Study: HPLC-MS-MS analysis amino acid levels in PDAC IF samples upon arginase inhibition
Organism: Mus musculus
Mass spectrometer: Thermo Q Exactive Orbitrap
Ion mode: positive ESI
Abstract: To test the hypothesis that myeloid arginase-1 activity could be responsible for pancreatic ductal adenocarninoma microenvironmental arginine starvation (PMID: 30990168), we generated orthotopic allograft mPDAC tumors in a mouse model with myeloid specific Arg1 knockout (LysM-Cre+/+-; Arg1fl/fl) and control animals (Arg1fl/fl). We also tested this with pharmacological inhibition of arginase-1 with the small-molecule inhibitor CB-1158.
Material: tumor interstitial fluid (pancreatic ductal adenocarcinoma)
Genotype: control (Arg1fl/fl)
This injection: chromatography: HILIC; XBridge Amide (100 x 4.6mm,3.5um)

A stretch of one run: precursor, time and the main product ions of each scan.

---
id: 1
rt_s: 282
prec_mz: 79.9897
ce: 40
Mz: [66.0029, 76.7989, 57.2548]
i: [100, 98, 95]

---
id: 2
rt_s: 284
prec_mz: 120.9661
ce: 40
Mz: [74.0786, 74.0724, 100.8163, 80.4837, 63.4383, 64.3227, 55.1512]
i: [100, 72, 52, 51, 43, 41, 41]

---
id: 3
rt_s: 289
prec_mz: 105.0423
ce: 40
Mz: [90.8989, 89.8121, 86.8587, 69.6508, 51.7165, 52.3997, 51.2508]
i: [100, 95, 89, 81, 76, 74, 70]

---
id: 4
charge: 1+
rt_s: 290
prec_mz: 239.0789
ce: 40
Mz: [59.0607, 89.0597]
i: [100, 5]

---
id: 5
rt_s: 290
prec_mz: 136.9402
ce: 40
Mz: [83.0399, 51.2704, 67.5406, 65.6558]
i: [100, 96, 93, 92]

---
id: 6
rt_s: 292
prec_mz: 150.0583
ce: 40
Mz: [104.0532, 150.0553, 56.0499, 133.0318, 94.0649, 61.0110, 72.9751]
i: [100, 95, 83, 48, 47, 32, 31]

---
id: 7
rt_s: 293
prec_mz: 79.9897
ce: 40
Mz: [61.0189, 54.1104]
i: [100, 87]

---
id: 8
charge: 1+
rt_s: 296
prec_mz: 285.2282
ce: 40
Mz: [59.0607]
i: [100]

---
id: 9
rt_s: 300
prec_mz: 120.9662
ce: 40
Mz: [74.0786, 74.0721, 77.5081, 106.5866, 112.2089, 81.5774, 59.6109, 65.1546, 66.0592, 51.3463]
i: [100, 79, 49, 44, 43, 42, 41, 40, 37, 32]

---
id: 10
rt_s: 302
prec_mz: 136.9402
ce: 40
Mz: [92.2976]
i: [100]

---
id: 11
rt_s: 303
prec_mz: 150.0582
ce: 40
Mz: [56.0497, 150.0548, 104.0527, 61.0107, 94.0648, 133.0314, 108.1122, 65.9513]
i: [100, 94, 82, 53, 49, 45, 44, 36]

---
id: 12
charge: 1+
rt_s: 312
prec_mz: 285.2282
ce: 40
Mz: [59.0607]
i: [100]

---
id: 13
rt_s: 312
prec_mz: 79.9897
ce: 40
Mz: [80.0494]
i: [100]

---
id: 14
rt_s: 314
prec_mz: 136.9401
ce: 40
Mz: [110.8665, 52.0248]
i: [100, 89]

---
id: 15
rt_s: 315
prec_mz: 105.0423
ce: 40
Mz: [62.0602, 64.0162, 96.9388, 63.0635]
i: [100, 88, 57, 54]

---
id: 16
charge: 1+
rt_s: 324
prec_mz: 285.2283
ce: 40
Mz: [59.0607]
i: [100]

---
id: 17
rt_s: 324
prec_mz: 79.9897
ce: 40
Mz: [74.7259, 69.2808]
i: [100, 91]

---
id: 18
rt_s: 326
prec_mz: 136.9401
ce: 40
Mz: [91.0061, 88.8611, 56.9298]
i: [100, 84, 72]

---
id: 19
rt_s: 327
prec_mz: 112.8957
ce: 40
Mz: [112.8958, 88.2975, 50.1491]
i: [100, 4, 4]

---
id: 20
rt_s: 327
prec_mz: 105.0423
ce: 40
Mz: [64.0159, 80.2458, 79.6146, 102.4716, 59.3333]
i: [100, 56, 54, 49, 42]

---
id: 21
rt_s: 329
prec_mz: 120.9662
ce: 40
Mz: [74.0785, 74.0723, 112.6837, 82.3913, 53.3753, 59.0863, 55.5574, 56.2143]
i: [100, 75, 56, 54, 53, 49, 48, 48]

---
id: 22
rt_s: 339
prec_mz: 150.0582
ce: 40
Mz: [56.0497, 104.0527, 132.1017, 90.9044]
i: [100, 95, 53, 44]

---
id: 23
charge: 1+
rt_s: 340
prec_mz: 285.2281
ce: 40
Mz: [59.0607]
i: [100]

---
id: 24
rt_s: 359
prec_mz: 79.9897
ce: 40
Mz: [60.0208, 67.1234, 73.0123, 51.4299]
i: [100, 98, 96, 85]

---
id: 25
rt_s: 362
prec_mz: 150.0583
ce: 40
Mz: [104.0529, 56.0497, 132.1017, 133.1328, 61.0111]
i: [100, 80, 61, 52, 48]

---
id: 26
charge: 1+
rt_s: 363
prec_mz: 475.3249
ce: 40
Mz: [475.3255, 457.3131]
i: [100, 1]

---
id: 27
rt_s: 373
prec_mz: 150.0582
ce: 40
Mz: [150.0551, 56.0498, 104.0529, 122.0599, 80.9502, 61.0109]
i: [100, 81, 53, 40, 32, 31]

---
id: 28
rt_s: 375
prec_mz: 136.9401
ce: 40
Mz: [127.6966, 51.7221, 64.1689, 63.1139, 50.5998, 58.8367, 57.4062]
i: [100, 95, 92, 85, 81, 77, 76]

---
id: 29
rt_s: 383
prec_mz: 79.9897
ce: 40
Mz: [75.6948, 77.8137, 51.1762, 76.1100, 66.3916, 59.2371, 58.4586, 62.5377, 58.7478, 51.3894]
i: [100, 89, 88, 87, 84, 84, 81, 80, 80, 79]

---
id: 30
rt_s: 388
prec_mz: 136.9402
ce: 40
Mz: [104.9307, 78.5241, 94.1180, 68.7673, 67.7216]
i: [100, 93, 86, 84, 83]
